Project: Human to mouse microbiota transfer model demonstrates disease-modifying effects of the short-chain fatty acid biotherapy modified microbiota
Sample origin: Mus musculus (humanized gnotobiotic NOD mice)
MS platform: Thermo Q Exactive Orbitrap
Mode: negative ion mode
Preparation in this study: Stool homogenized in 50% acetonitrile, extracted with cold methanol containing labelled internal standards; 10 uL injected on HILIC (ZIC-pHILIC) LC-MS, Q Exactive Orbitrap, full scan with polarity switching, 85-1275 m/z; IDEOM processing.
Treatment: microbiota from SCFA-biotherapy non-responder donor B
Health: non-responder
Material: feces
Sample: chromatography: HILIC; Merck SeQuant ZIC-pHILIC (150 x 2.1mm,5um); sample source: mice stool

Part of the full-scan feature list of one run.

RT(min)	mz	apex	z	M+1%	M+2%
3.48	251.202	4.6e6	-	-	-
3.48	551.303	4.0e6	-	-	-
3.50	253.217	1.3e8	1	17	-
3.50	560.475	9.6e6	-	-	-
3.50	379.177	8.2e6	-	-	-
3.50	239.201	6.9e6	-	-	-
3.50	379.141	5.3e6	-	-	-
3.50	509.288	5.1e6	-	-	-
3.50	507.312	4.2e6	-	-	-
3.51	241.217	2.5e8	1	18	2
3.51	392.153	2.7e7	-	-	-
3.51	228.205	1.1e7	-	-	-
3.53	295.228	3.5e7	1	24	-
3.53	275.202	6.1e6	-	-	-
3.54	279.182	1.1e7	-	-	-
3.54	343.227	8.7e6	-	-	-
3.54	281.197	5.8e6	-	-	-
3.54	521.457	5.2e6	-	-	-
3.54	453.263	4.5e6	-	-	-
3.54	294.216	4.3e6	-	-	-
3.54	285.270	4.2e6	-	-	-
3.56	299.259	1.4e8	1	22	3
3.56	378.138	1.7e7	-	-	-
3.56	257.239	1.5e7	-	-	-
3.56	322.116	7.0e6	-	-	-
3.56	397.187	4.5e6	-	-	-
3.56	277.233	4.1e6	-	-	-
3.57	269.212	4.0e6	-	-	-
3.57	247.134	3.9e6	-	-	-
3.59	297.243	9.5e7	1	17	-
3.59	227.201	6.9e7	-	-	-
3.59	199.170	2.2e7	1	14	-
3.59	213.186	1.6e7	1	19	-
3.59	289.128	1.5e7	-	-	-
3.60	293.212	2.0e7	-	-	-
3.60	162.023	8.3e6	-	-	-
3.60	249.096	6.6e6	-	-	-
3.60	309.207	6.5e6	-	-	-
3.62	396.185	1.8e7	-	-	-
3.63	271.228	1.8e7	1	25	-
3.63	225.186	4.2e6	-	-	-
3.63	563.268	4.1e6	-	-	-
3.65	524.298	5.0e6	-	-	-
3.65	381.156	4.3e6	-	-	-
3.65	637.538	3.8e6	-	-	-
3.66	394.169	2.8e7	1	24	-
3.66	441.300	2.9e6	-	-	-
3.68	313.238	4.8e7	1	21	-
3.68	226.112	6.6e6	-	-	-
3.68	255.133	4.9e6	-	-	-
3.68	355.285	4.2e6	-	-	-
3.69	382.168	6.4e6	-	-	-
3.69	281.299	5.2e6	-	-	-
3.69	408.147	4.4e6	-	-	-
3.69	496.268	3.9e6	-	-	-
3.69	377.069	3.8e6	-	-	-
3.72	380.153	1.3e7	-	-	-
3.72	281.216	7.9e6	-	-	-
3.72	320.228	7.0e6	-	-	-
3.74	281.130	5.1e7	2	34	-
3.74	323.124	1.3e7	2	34	-
3.74	279.283	8.6e6	-	-	-
3.74	311.186	4.1e6	-	-	-
3.74	255.277	2.7e6	-	-	-
3.75	315.254	1.9e7	1	21	-
3.75	569.312	4.6e6	-	-	-
3.75	171.139	4.0e6	-	-	-
3.75	377.232	3.0e6	-	-	-
3.75	488.275	2.9e6	-	-	-
3.77	353.269	7.7e6	-	-	-
3.77	281.281	7.1e6	-	-	-
3.78	283.191	3.5e6	-	-	-
3.81	485.327	4.3e7	-	-	-
3.81	247.162	4.0e6	-	-	-
3.81	445.332	3.7e6	-	-	-
3.83	394.132	6.5e6	-	-	-
3.83	265.147	3.0e6	-	-	-
3.84	482.251	8.7e6	-	-	-
3.84	211.134	5.4e6	-	-	-
3.86	157.123	1.4e7	-	-	-
3.86	531.299	1.2e7	1	35	-
3.87	179.091	6.0e6	-	-	-
3.87	359.189	5.1e6	-	-	-
3.87	477.304	3.5e6	-	-	-
3.89	412.179	8.9e6	-	-	-
3.89	281.274	3.9e6	-	-	-
3.91	571.288	4.6e6	-	-	-
3.91	634.512	3.2e6	-	-	-
3.92	312.228	4.7e6	-	-	-
3.94	277.233	2.7e6	-	-	-
3.97	486.330	1.6e7	-	-	-
3.97	410.164	4.5e6	-	-	-
3.98	283.140	2.3e7	-	-	-
3.98	219.175	2.8e6	-	-	-
3.98	476.277	2.7e6	-	-	-
4.00	580.325	4.2e6	-	-	-
4.00	433.332	3.5e6	-	-	-
4.00	308.267	2.7e6	-	-	-
4.01	484.316	4.5e6	-	-	-
4.01	199.134	3.9e6	-	-	-
